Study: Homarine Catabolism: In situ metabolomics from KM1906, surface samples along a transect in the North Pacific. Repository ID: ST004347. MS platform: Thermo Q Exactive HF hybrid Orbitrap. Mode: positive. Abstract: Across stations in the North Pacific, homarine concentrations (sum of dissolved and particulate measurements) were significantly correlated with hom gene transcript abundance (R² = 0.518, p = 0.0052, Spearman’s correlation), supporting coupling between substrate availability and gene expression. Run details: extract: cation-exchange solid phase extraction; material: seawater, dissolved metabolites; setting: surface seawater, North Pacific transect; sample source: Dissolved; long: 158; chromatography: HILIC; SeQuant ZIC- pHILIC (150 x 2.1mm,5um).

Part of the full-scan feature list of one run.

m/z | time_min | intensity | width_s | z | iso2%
75.100 | 8.22 | 2.2e5 | 33 | - | -
190.107 | 8.30 | 5.2e5 | 181 | - | -
190.050 | 8.30 | 2.2e5 | 21 | 1 | -
100.076 | 8.35 | 1.6e5 | 21 | - | -
121.032 | 8.35 | 1.2e5 | 4 | - | -
75.101 | 8.37 | 1.9e5 | 5 | - | -
124.898 | 8.43 | 2.7e5 | 24 | - | -
126.895 | 8.43 | 2.4e5 | 24 | - | -
154.057 | 8.45 | 1.2e5 | 19 | - | -
265.177 | 8.45 | 9.5e4 | 61 | - | -
155.054 | 8.46 | 5.5e6 | 20 | 1 | -
104.071 | 8.46 | 4.2e6 | 164 | 1 | 1
177.036 | 8.46 | 7.2e5 | 24 | - | -
200.112 | 8.46 | 2.7e5 | 19 | 1 | -
96.081 | 8.46 | 2.3e5 | 14 | - | -
102.128 | 8.46 | 1.5e5 | 160 | - | -
122.081 | 8.48 | 1.9e6 | 20 | 1 | -
152.057 | 8.48 | 1.1e5 | 19 | - | -
139.050 | 8.58 | 1.3e5 | 24 | - | -
121.032 | 8.61 | 6.2e5 | 19 | 1 | 5
61.040 | 8.61 | 1.9e5 | 73 | - | -
339.345 | 8.61 | 1.4e5 | 901 | - | -
185.069 | 8.63 | 1.9e5 | 20 | - | -
120.066 | 8.66 | 8.8e4 | 9 | - | -
140.034 | 8.68 | 2.0e5 | 20 | - | -
80.132 | 8.71 | 2.7e5 | 19 | - | -
112.062 | 8.72 | 1.9e5 | 14 | - | -
125.071 | 8.72 | 1.5e5 | 50 | 1 | -
126.137 | 8.74 | 8.7e5 | 19 | 1 | 2
100.076 | 8.75 | 2.0e5 | 82 | 1 | -
120.066 | 8.75 | 1.2e5 | 10 | - | -
141.074 | 8.75 | 1.1e5 | 30 | - | -
96.081 | 8.77 | 2.0e5 | 24 | - | -
62.982 | 8.79 | 1.8e5 | 43 | - | -
181.011 | 8.80 | 1.7e5 | 25 | - | -
230.048 | 8.80 | 1.2e5 | 21 | - | -
86.061 | 8.86 | 2.2e5 | 55 | - | -
106.087 | 8.90 | 2.5e5 | 27 | - | -
127.050 | 8.90 | 9.1e4 | 16 | - | -
234.077 | 8.91 | 6.2e5 | 221 | - | -
